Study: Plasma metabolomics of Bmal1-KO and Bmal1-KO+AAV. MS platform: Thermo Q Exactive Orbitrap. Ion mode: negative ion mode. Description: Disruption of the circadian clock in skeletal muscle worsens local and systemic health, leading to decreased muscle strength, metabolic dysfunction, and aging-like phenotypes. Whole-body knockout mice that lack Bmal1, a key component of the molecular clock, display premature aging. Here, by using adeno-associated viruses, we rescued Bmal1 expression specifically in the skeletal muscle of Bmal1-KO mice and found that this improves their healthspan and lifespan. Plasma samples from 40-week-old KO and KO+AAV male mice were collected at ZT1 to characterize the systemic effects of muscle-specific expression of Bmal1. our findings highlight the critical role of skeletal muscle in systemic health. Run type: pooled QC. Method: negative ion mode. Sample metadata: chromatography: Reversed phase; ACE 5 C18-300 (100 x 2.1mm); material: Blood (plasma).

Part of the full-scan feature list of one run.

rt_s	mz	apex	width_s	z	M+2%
116	258.915	3.3e4	61	-	-
116	178.949	2.4e4	62	-	-
117	357.923	3.2e4	23	-	-
117	85.028	2.3e4	5	-	-
118	90.027	4.1e4	3	-	-
119	196.022	7.4e4	3	-	-
119	188.933	2.3e4	62	-	-
120	119.947	3.6e4	41	-	-
120	160.976	5.0e4	63	-	-
120	162.839	4.8e4	1	-	-
120	160.842	4.5e4	1	-	-
121	245.946	4.1e4	13	-	-
121	161.962	3.8e4	17	-	-
121	370.958	2.3e4	13	-	-
121	364.940	2.0e4	5	-	-
121	348.976	7.1e4	3	-	-
121	270.960	4.0e4	3	-	-
121	296.951	2.1e4	1	-	-
121	448.992	9.0e4	2	-	-
121	261.941	4.5e4	13	-	-
121	312.926	4.3e4	2	-	-
121	250.974	3.5e4	1	-	-
121	290.939	3.5e4	7	-	-
121	172.958	2.7e4	2	-	-
121	303.033	2.5e4	2	-	-
121	248.978	1.2e5	2	-	-
121	90.027	5.5e4	3	-	-
121	144.959	4.9e4	1	-	-
121	296.963	3.6e4	1	-	-
121	170.961	3.3e4	1	-	-
121	260.983	2.5e4	1	-	-
122	276.928	6.2e4	1	-	-
122	117.055	4.9e4	74	-	-
122	294.993	4.4e4	1	-	-
122	232.987	1.4e5	2	-	-
122	217.016	1.2e5	2	-	-
122	442.978	7.5e4	2	-	-
122	252.946	7.2e4	1	-	-
122	428.987	7.1e4	2	-	-
122	169.011	5.3e4	2	-	-
122	99.008	5.0e4	73	-	-
122	302.996	1.4e5	3	-	-
122	457.939	6.3e4	2	-	-
122	285.942	6.1e4	1	-	-
122	219.010	5.8e4	1	-	-
122	849.011	3.7e4	1	-	-
123	422.001	5.1e4	1	-	-
123	93.007	4.8e4	1	-	-
123	310.968	1.2e5	3	-	-
123	628.992	8.2e4	2	-	-
123	650.972	9.0e4	2	-	-
124	175.013	1.7e5	4	-	-
124	408.035	8.9e4	5	-	-
125	288.986	1.7e5	4	-	-
125	628.992	1.1e5	2	-	-
126	614.023	1.6e5	1	-	-
126	86.032	7.6e4	4	-	-
126	650.973	7.6e4	3	-	-
126	310.969	1.6e5	2	-	-
126	428.014	1.6e5	6	-	-
127	833.046	1.4e5	5	-	-
127	422.002	5.1e4	2	-	-
127	431.961	4.5e4	1	-	-
127	92.006	8.8e4	28	-	-
128	232.987	1.7e5	5	-	-
128	89.991	8.5e4	4	-	-
128	252.946	8.3e4	5	-	-
128	442.978	7.7e4	4	-	-
128	428.986	5.8e4	2	-	-
128	302.996	1.5e5	6	-	-
128	217.016	1.2e5	6	-	-
128	219.010	6.0e4	2	-	-
128	663.002	5.2e4	1	-	-
128	169.011	5.0e4	8	-	-
129	170.961	5.5e4	4	-	-
129	281.992	5.5e4	8	-	-
129	289.936	1.4e5	7	1	-
129	276.928	6.2e4	5	-	-
129	357.923	2.0e4	4	-	-
129	448.992	9.6e4	7	-	-
129	100.004	6.6e4	96	-	-
129	248.978	1.3e5	9	-	-
129	230.982	2.7e4	5	-	-
129	144.959	5.1e4	5	-	-
129	250.974	4.4e4	8	-	-
129	429.014	2.3e4	2	-	-
130	294.993	5.8e4	6	-	-
130	296.963	3.5e4	7	-	-
130	303.033	3.4e4	5	-	-
130	154.984	3.4e4	4	-	-
130	275.974	2.6e4	2	-	-
130	342.959	5.1e4	8	-	-
130	216.020	3.1e4	2	-	-
130	348.976	8.2e4	12	-	-
130	261.010	2.5e4	2	-	-
130	245.946	2.1e4	2	-	-
131	96.969	1.2e5	4	-	-
131	270.960	5.6e4	11	-	-
131	102.956	4.5e4	2	-	-
131	72.992	4.8e4	7	-	-
131	103.003	2.3e4	8	-	-
132	312.926	4.4e4	9	-	-
132	89.991	8.6e4	4	-	-
132	99.008	3.5e4	6	-	-
132	93.007	3.1e4	16	-	-
132	324.978	2.3e4	5	-	-
132	470.973	2.2e4	6	-	-
133	85.028	8.0e4	3	-	-
134	343.045	2.9e4	4	-	-
134	190.750	2.7e4	4	-	-
135	370.958	2.9e4	13	-	-
135	364.940	2.3e4	11	-	-
136	299.020	2.0e4	3	-	-
136	252.996	6.6e4	4	-	-
136	225.001	6.6e4	4	-	-
136	160.841	5.4e4	4	-	-
136	226.997	2.6e4	4	-	-
136	162.839	4.9e4	4	-	-
136	281.949	2.0e4	4	-	-
138	198.936	1.7e5	301	1	-
138	119.947	3.7e4	10	-	-
138	310.931	2.9e4	11	-	-
139	149.936	2.0e4	15	-	-
139	171.027	2.4e4	7	-	-
140	207.931	1.2e5	15	-	-
140	179.936	2.7e4	8	-	-
140	235.926	6.3e4	16	-	-
141	146.966	4.9e4	10	-	-
141	164.927	4.2e4	15	-	-
142	316.947	3.5e4	10	-	-
142	258.916	2.8e4	14	-	-
142	248.960	1.2e5	9	-	-
142	90.027	4.7e4	12	-	-
142	312.942	2.0e4	12	-	-
143	102.956	1.2e5	12	-	-
143	188.046	3.3e4	4	-	-
143	142.996	3.3e4	10	-	-
143	244.067	2.8e4	4	1	-
143	177.040	2.0e4	16	-	-
143	266.062	5.8e4	3	1	-
143	215.065	4.9e4	3	-	-
143	260.044	4.8e4	4	1	-
143	276.017	4.2e4	4	1	-
143	242.101	3.2e4	3	-	-
143	83.036	2.1e4	3	-	-
144	104.953	4.5e4	11	-	-
144	84.990	2.8e4	14	-	-
144	228.959	3.6e4	14	-	-
144	256.954	3.2e4	11	-	-
144	201.038	2.7e4	4	-	-
144	220.939	8.5e4	17	-	-
144	174.002	7.9e4	7	-	-
144	146.983	4.6e4	9	-	-
144	193.034	2.3e4	8	-	-
145	160.842	2.4e4	1	-	-
146	335.053	1.3e5	2	1	-
146	85.029	3.4e4	3	-	-
146	88.003	2.5e4	18	-	-
146	233.057	3.9e4	4	-	-
146	357.035	3.4e4	2	-	-
146	179.002	1.2e5	4	-	-
146	206.021	6.7e4	4	-	-
146	180.999	4.6e4	4	-	-
146	379.017	2.5e4	2	-	-
146	287.060	1.0e5	3	-	-
146	253.030	3.6e4	3	-	-
146	377.029	2.9e4	3	-	-
146	346.988	3.2e4	4	-	-
146	79.956	3.1e4	1	-	-
146	236.968	2.5e4	5	-	-
146	79.058	2.4e4	1	-	-
147	89.991	9.0e4	12	-	-
147	143.026	8.7e4	4	-	-
147	309.041	8.1e4	3	-	-
147	72.992	7.3e4	41	-	-
147	303.024	3.2e4	2	-	-
147	110.992	9.0e4	4	-	-
147	272.984	8.5e4	4	-	-
147	264.071	6.7e4	2	-	-
147	251.002	4.7e4	2	-	-
147	265.967	2.8e4	4	-	-
147	279.001	1.1e5	5	-	-
147	80.974	6.4e4	105	-	-
147	188.025	5.8e4	4	-	-
147	137.024	4.5e4	30	-	-
147	269.025	3.6e4	3	-	-
147	228.976	3.2e4	4	-	-
147	103.040	1.6e5	25	-	-
147	96.969	1.5e5	265	-	-
147	76.048	1.3e5	3	-	-
147	90.027	6.5e4	14	-	-
147	237.013	4.0e4	4	-	-
147	172.957	3.7e4	3	-	-
147	257.006	3.4e4	3	-	-
147	93.007	3.3e4	4	-	-
147	101.021	2.4e4	3	-	-
147	106.981	1.5e5	4	-	-
147	209.018	9.1e4	4	-	-
147	222.096	7.5e4	3	-	-
147	94.980	4.0e4	3	-	-
148	220.969	1.7e5	4	-	-
148	138.971	1.1e5	3	-	-
148	168.981	6.3e4	4	-	-
148	194.927	4.7e4	2	-	-
148	79.956	3.9e4	3	-	-
148	257.019	3.7e4	3	-	-
148	112.955	3.4e4	4	-	-
148	103.003	3.4e4	4	-	-
148	288.956	2.9e4	3	-	-
148	98.955	2.2e4	5	-	-
148	261.052	2.1e4	1	-	-
148	119.031	5.5e4	3	-	-
148	105.019	4.6e4	3	-	-
148	222.968	4.1e4	3	-	-
148	125.990	3.8e4	3	-	-
148	226.987	3.4e4	3	-	-
148	340.971	2.6e4	4	-	-
148	181.023	2.0e4	2	-	-
148	115.040	1.2e5	127	-	-
148	152.986	7.2e4	4	-	-
148	267.042	6.7e4	2	-	-
148	118.999	4.4e4	6	-	-
148	73.029	4.3e4	3	-	-
148	90.985	3.0e4	3	-	-
148	266.957	2.5e4	3	-	-
148	266.922	2.4e4	4	-	-
148	149.009	2.4e4	4	-	-
148	222.958	2.2e4	2	-	-
148	154.946	2.0e4	12	-	-
148	206.085	1.3e5	2	-	-
148	199.028	3.9e4	4	-	-
148	123.983	3.4e4	4	-	-
148	210.007	3.3e4	3	-	-
148	80.964	2.7e4	2	-	-
148	146.923	2.5e4	27	-	-
149	140.986	1.2e5	8	-	-
149	389.070	8.2e4	2	1	-
149	231.000	7.3e4	2	-	-
149	176.984	6.5e4	4	-	-
149	99.008	5.6e4	29	-	-
149	209.007	4.9e4	4	-	-
149	192.978	4.0e4	5	-	-
149	211.002	3.9e4	4	-	-
149	313.036	1.1e5	3	1	8
149	140.969	3.7e4	3	-	-
149	267.030	3.7e4	2	-	-
150	185.006	3.6e4	4	-	-
150	206.972	8.6e4	339	-	-
150	164.947	2.2e4	51	-	-
150	149.936	2.1e4	11	-	-
152	171.027	2.0e4	6	-	-
152	89.991	7.6e4	5	-	-
152	378.917	2.2e4	9	-	-
154	256.955	4.9e4	11	-	-
154	146.966	2.5e4	14	-	-
155	180.899	2.3e4	8	-	-
156	92.006	4.7e4	3	-	-
158	174.002	5.6e4	19	-	-
158	201.038	3.6e4	10	-	-
159	492.427	7.3e4	3	1	-
159	587.579	5.8e4	2	1	-
159	225.127	5.2e4	3	-	-
159	397.275	5.1e4	3	1	-
159	491.421	2.3e4	3	-	-
159	412.099	2.1e4	3	-	-
159	92.006	4.6e4	3	-	-
159	198.108	3.3e4	4	-	-
159	586.573	2.4e4	2	-	-
160	276.124	1.3e5	3	1	-
160	270.107	1.0e5	4	-	-
160	207.131	1.0e5	3	-	-
160	286.080	8.5e4	4	-	-
160	254.130	5.2e4	4	1	-
160	303.289	4.5e4	3	1	-
160	285.072	3.6e4	4	-	-
160	338.095	3.4e4	3	1	-
160	294.088	2.6e4	4	1	-
160	139.144	1.3e5	3	-	-
160	488.385	4.7e4	3	1	-
160	344.112	4.7e4	4	1	-
160	252.163	4.6e4	4	-	-
160	583.537	3.9e4	3	1	-
160	577.517	2.0e4	2	-	-
160	89.991	7.5e4	7	-	-
160	90.027	4.5e4	11	-	-
160	573.474	3.0e4	3	-	-
160	482.365	2.2e4	3	1	-
161	299.246	3.1e4	3	-	-
161	579.493	2.8e4	3	1	-
161	393.233	3.1e4	4	-	-
161	478.322	3.1e4	3	-	-
162	260.045	3.9e4	5	-	-
162	484.342	3.9e4	3	-	-
162	569.431	3.7e4	3	-	-
162	92.006	4.7e4	3	-	-
162	575.451	3.1e4	3	-	-
162	202.079	2.1e4	4	-	-
162	207.051	6.3e4	340	1	-
162	334.051	4.4e4	5	-	-
162	266.064	1.2e5	5	1	-
162	250.087	4.6e4	5	1	-
162	340.069	4.1e4	5	-	-
162	203.091	4.1e4	4	-	-
163	282.037	8.3e4	5	-	-
163	221.085	4.8e4	5	-	-
163	480.299	3.8e4	3	-	-
163	276.017	2.9e4	5	-	-
163	402.038	2.1e4	4	-	-
163	272.082	1.2e5	5	-	-
163	474.279	4.6e4	3	-	-
163	135.104	4.4e4	4	-	-
163	295.204	3.7e4	4	-	-
163	194.066	3.1e4	5	-	-
163	383.170	2.9e4	4	-	-
163	289.184	2.8e4	3	-	-
163	290.045	2.6e4	5	-	-
163	571.408	2.6e4	3	-	-
163	281.029	2.1e4	5	-	-
163	248.121	4.5e4	5	-	-
163	565.388	4.0e4	3	-	-
163	389.191	3.6e4	4	-	-
163	559.368	3.0e4	3	-	-
163	468.259	2.0e4	3	-	-
164	236.059	4.3e4	5	1	-
165	89.991	7.7e4	5	-	-
165	92.006	4.6e4	1	-	-
167	92.006	4.4e4	4	-	-
169	93.007	2.6e4	22	-	-
170	196.940	2.1e4	208	-	-
171	89.991	7.6e4	3	-	-
171	92.006	4.9e4	3	-	-
174	90.027	4.5e4	10	-	-
175	93.007	2.7e4	6	-	-
177	89.991	7.8e4	7	-	-
178	93.007	2.3e4	1	-	-
178	92.006	4.4e4	1	-	-
180	92.006	4.8e4	4	-	-
182	384.935	2.8e4	51	-	-
182	89.991	6.6e4	6	-	-
186	92.006	4.6e4	5	-	-
191	90.027	4.8e4	26	-	-
191	89.991	8.4e4	8	-	-
191	93.007	2.4e4	24	-	-
192	72.992	4.1e4	6	-	-
193	89.991	7.0e4	5	-	-
194	446.904	2.0e4	50	-	-
196	92.006	5.0e4	11	-	-
197	452.922	2.0e4	51	-	-
199	238.091	4.5e4	5	1	-
201	92.006	4.8e4	8	-	-
202	316.947	6.6e4	67	-	-
203	72.992	4.0e4	10	-	-
203	238.931	2.2e4	65	-	-
204	378.917	2.6e4	50	-	-
207	72.992	3.8e4	6	-	-
207	93.007	2.4e4	6	-	-
208	90.027	4.5e4	2	-	-
209	93.007	2.4e4	2	-	-
209	92.006	5.1e4	11	-	-
210	89.991	7.6e4	14	-	-
210	100.985	4.7e4	233	-	-
211	72.992	4.2e4	17	-	-
216	224.999	7.2e4	9	1	-
217	411.124	3.0e4	4	-	-
217	187.022	2.1e4	7	-	-
218	332.016	5.8e4	5	-	-
218	276.055	5.6e4	6	-	-
218	208.068	5.3e4	5	-	-
218	384.030	4.9e4	7	-	-
218	90.027	4.9e4	11	-	-
218	92.006	4.6e4	2	-	-
218	146.983	4.4e4	9	-	-
218	232.092	3.8e4	5	-	-
218	202.081	3.2e4	5	-	-
218	325.996	2.4e4	6	-	-
218	202.049	2.2e4	5	-	-
218	264.028	2.1e4	6	1	-
218	244.045	1.4e5	5	1	30
218	220.939	1.2e5	14	1	3
218	271.064	1.2e5	4	-	-
218	110.970	1.1e5	208	-	-
218	298.100	1.1e5	4	1	-
218	383.122	9.7e4	3	1	-
218	265.043	4.6e4	4	1	-
218	417.144	4.5e4	4	-	-
218	457.130	3.1e4	4	-	-
218	463.150	2.5e4	5	-	-
218	240.022	2.1e4	5	-	-
218	284.084	2.1e4	4	-	-
218	185.083	1.3e5	5	-	-
218	238.025	6.1e4	5	-	-
218	390.049	5.0e4	7	-	-
218	292.080	4.6e4	4	1	-
218	300.066	4.0e4	6	-	-
218	169.060	2.9e4	4	-	-
218	199.021	2.6e4	6	-	-
218	282.074	2.5e4	5	-	-
218	270.035	2.2e4	5	-	-
218	270.048	5.0e4	6	-	-
218	116.983	3.7e4	226	-	-
